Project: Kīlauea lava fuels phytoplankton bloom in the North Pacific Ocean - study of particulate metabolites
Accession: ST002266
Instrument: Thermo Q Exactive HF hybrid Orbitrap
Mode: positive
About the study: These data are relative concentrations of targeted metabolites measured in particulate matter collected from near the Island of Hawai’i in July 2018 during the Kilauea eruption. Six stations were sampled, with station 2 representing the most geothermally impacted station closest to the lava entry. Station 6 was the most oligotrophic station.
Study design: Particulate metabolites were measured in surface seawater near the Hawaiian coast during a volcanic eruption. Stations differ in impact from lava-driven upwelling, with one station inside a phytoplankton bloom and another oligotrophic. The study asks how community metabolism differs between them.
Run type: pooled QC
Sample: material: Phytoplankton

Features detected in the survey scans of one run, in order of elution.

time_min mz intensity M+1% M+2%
3.44 101.9799 3.3e4 - -
3.48 99.0142 9.1e4 - -
3.48 416.2278 3.8e4 - -
3.48 324.1916 3.3e4 - -
3.49 213.2822 6.4e4 - -
3.49 214.9012 5.8e4 - -
3.49 102.0917 1.5e5 - -
3.49 167.0704 3.2e4 - -
3.50 104.1074 3.3e4 - -
3.51 433.5309 3.2e4 - -
3.55 418.5524 3.4e4 - -
3.56 102.0917 1.3e5 - -
3.57 163.0390 1.2e5 - -
3.57 273.1674 7.8e4 - -
3.57 251.1855 5.8e4 - -
3.59 214.2534 9.3e4 - -
3.59 213.9232 7.6e4 - -
3.59 151.0965 7.5e4 - -
3.59 102.0881 3.6e4 - -
3.61 148.0519 3.9e4 - -
3.61 213.1849 3.3e4 - -
3.61 227.0663 7.6e4 - -
3.61 226.0455 5.9e4 - -
3.61 254.0702 5.2e4 - -
3.61 105.0339 4.7e4 - -
3.61 276.0193 4.0e4 - -
3.62 243.0441 1.8e5 - -
3.62 262.9875 7.9e4 - -
3.62 234.9928 7.0e4 - -
3.62 234.0341 6.5e4 - -
3.62 259.0165 5.9e4 - -
3.62 175.0966 4.1e4 - -
3.62 249.0616 3.9e4 - -
3.62 220.0283 3.9e4 - -
3.62 197.0784 3.5e4 - -
3.62 224.0499 3.2e4 - -
3.63 415.2539 1.9e5 21 -
3.63 437.2359 1.2e5 26 -
3.63 460.3119 1.0e5 - -
3.64 111.5220 5.3e4 - -
3.64 283.0060 3.1e4 - -
3.65 228.2322 3.3e4 - -
3.67 241.1049 5.4e4 - -
3.67 90.5075 3.2e4 - -
3.68 99.0140 7.2e4 - -
3.69 94.5460 1.3e5 - -
3.69 433.0296 9.8e4 - -
3.69 206.0449 9.2e4 - -
3.70 185.1174 3.6e4 - -
3.72 446.2600 1.6e5 - -
3.72 111.5221 5.4e4 - -
3.72 211.9841 3.7e4 - -
3.73 99.0142 7.1e4 - -
3.74 173.0813 1.6e5 - -
3.74 262.1650 1.3e5 - -
3.75 239.0890 2.7e5 14 -
3.75 234.1336 1.9e5 - -
3.77 279.1702 7.3e4 - -
3.78 260.1856 5.5e4 - -
3.80 273.9550 3.1e4 - -
3.81 262.9328 3.1e4 - -
3.82 119.0856 3.8e4 - -
3.82 165.0707 3.2e4 - -
3.82 460.2393 8.2e4 - -
3.83 94.5459 1.4e5 - -
3.84 111.5220 4.5e4 - -
3.84 101.5280 3.4e4 - -
3.84 288.9194 3.4e4 - -
3.86 173.0783 6.3e4 - -
3.86 102.0881 4.4e4 - -
3.87 163.0390 4.2e4 - -
3.89 151.0915 1.4e5 - -
3.89 159.0652 8.6e4 - -
3.89 241.0684 3.9e4 - -
3.90 183.0781 1.3e5 - -
3.90 236.1129 1.3e5 - -
3.90 98.9846 8.0e4 - -
3.90 213.2825 5.2e4 - -
3.90 214.9011 4.9e4 - -
3.90 329.1497 4.5e4 - -
3.90 157.1700 4.1e4 - -
3.91 172.1332 5.0e5 10 -
3.91 217.1910 1.0e5 - -
3.92 109.1016 2.3e5 13 -
3.92 148.0726 5.4e4 - -
3.92 132.1020 3.6e4 - -
3.93 210.1100 2.6e5 - -
3.93 125.0963 1.7e5 - -
3.93 102.0917 1.2e5 - -
3.93 107.0859 1.0e5 - -
3.93 135.0805 7.2e4 - -
3.93 277.0684 4.6e4 - -
3.93 173.1173 4.1e4 - -
3.94 142.1227 4.8e5 9 -
3.94 233.1860 4.1e5 13 -
3.94 124.1123 2.4e5 - -
3.94 153.0911 1.5e5 - -
3.94 146.0600 7.8e4 - -
3.94 152.1071 5.1e4 - -
3.94 152.0165 4.9e4 - -
3.94 214.2531 4.6e4 - -
3.94 267.1017 3.8e4 - -
3.95 94.5460 1.2e5 - -
3.95 119.0859 5.2e4 - -
3.95 292.0264 3.7e4 - -
3.96 214.2570 4.1e4 - -
3.96 302.1661 3.4e4 - -
3.97 123.0489 2.2e5 - -
3.97 227.1481 1.8e5 21 -
3.97 102.0917 1.1e5 - -
3.97 166.9908 4.1e4 - -
3.99 130.1592 6.1e4 - -
3.99 125.0712 3.1e4 - -
4.00 94.5461 1.4e5 - -
4.00 162.0550 6.2e4 - -
4.00 159.0063 5.3e4 - -
4.00 184.5401 3.0e4 - -
4.01 207.1592 4.0e4 - -
4.01 112.0379 3.2e4 - -
4.03 102.0917 1.1e5 - -
4.03 418.2464 5.4e4 - -
4.06 99.0140 6.9e4 - -
4.06 97.0401 3.0e4 - -
4.07 212.1184 1.5e5 - -
4.08 279.1702 1.0e5 - -
4.08 170.9808 3.3e4 - -
4.08 99.0141 6.0e4 - -
4.08 194.0594 3.9e4 - -
4.08 156.1384 3.1e4 - -
4.09 174.1489 6.0e4 - -
4.09 214.2569 4.6e4 - -
4.11 214.2529 6.9e4 - -
4.11 102.0881 5.5e4 - -
4.12 166.8995 3.5e4 - -
4.13 260.1283 4.9e4 - -
4.14 459.2803 1.4e5 27 -
4.14 182.0670 9.2e4 - -
4.15 481.2622 8.6e4 - -
4.15 504.3382 7.3e4 - -
4.15 179.1260 3.2e4 - -
4.16 279.1703 1.1e5 - -
4.18 102.0917 1.1e5 - -
4.18 101.9799 7.1e4 - -
4.18 166.8993 3.4e4 - -
4.19 104.0307 3.1e5 - -
4.19 213.9249 1.0e5 53 -
4.19 106.0292 4.6e4 - -
4.19 119.0857 4.0e4 - -
4.19 266.8843 3.2e4 - -
4.20 123.0489 2.5e5 - -
4.21 373.2445 7.5e4 - -
4.21 317.0910 3.7e4 - -
4.22 111.5411 2.7e5 - -
4.22 490.2862 1.5e5 26 -
4.22 176.9917 6.7e4 - -
4.22 228.2321 3.3e4 - -
4.23 349.2235 2.5e5 20 -
4.23 111.5222 5.8e4 - -
4.23 185.1174 3.7e4 - -
4.23 315.0954 3.4e4 - -
4.23 268.8815 3.3e4 - -
4.23 392.2874 3.1e4 - -
4.23 292.9420 3.0e4 - -
4.24 109.0227 2.8e5 - -
4.25 252.0801 2.4e5 - -
4.25 94.5459 1.5e5 - -
4.25 467.1057 6.6e4 - -
4.25 231.5668 6.2e4 - -
4.25 172.0378 3.1e4 - -
4.26 405.1351 2.5e5 - -
4.26 382.1490 1.9e5 - -
4.26 377.1457 6.3e4 - -
4.26 217.9541 4.4e4 - -
4.26 249.1850 3.4e4 - -
4.26 190.0582 3.2e4 - -
4.26 276.9334 3.2e4 - -
4.26 323.8834 3.1e4 - -
4.27 174.9946 1.7e5 - -
4.27 329.0397 3.4e4 - -
4.28 153.0547 9.8e4 - -
4.28 119.0857 4.5e4 - -
4.29 112.5200 3.3e4 - -
4.29 140.9513 3.0e4 - -
4.30 120.0238 6.4e5 - -
4.30 110.5222 3.4e5 - -
4.31 100.0761 5.2e5 - -
4.31 147.9776 2.1e5 - -
4.31 504.2649 8.0e4 - -
4.31 166.9907 4.5e4 - -
4.31 112.0375 3.2e4 - -
4.32 145.9793 4.0e5 - -
4.32 137.9875 3.3e5 - -
4.32 191.9781 9.8e4 - -
4.32 158.9979 7.8e4 - -
4.32 147.0724 6.8e4 - -
4.32 249.9380 4.5e4 - -
4.32 131.9619 4.2e4 - -
4.32 207.9853 4.1e4 - -
4.32 228.2320 3.2e4 - -
4.32 160.9959 3.1e4 - -
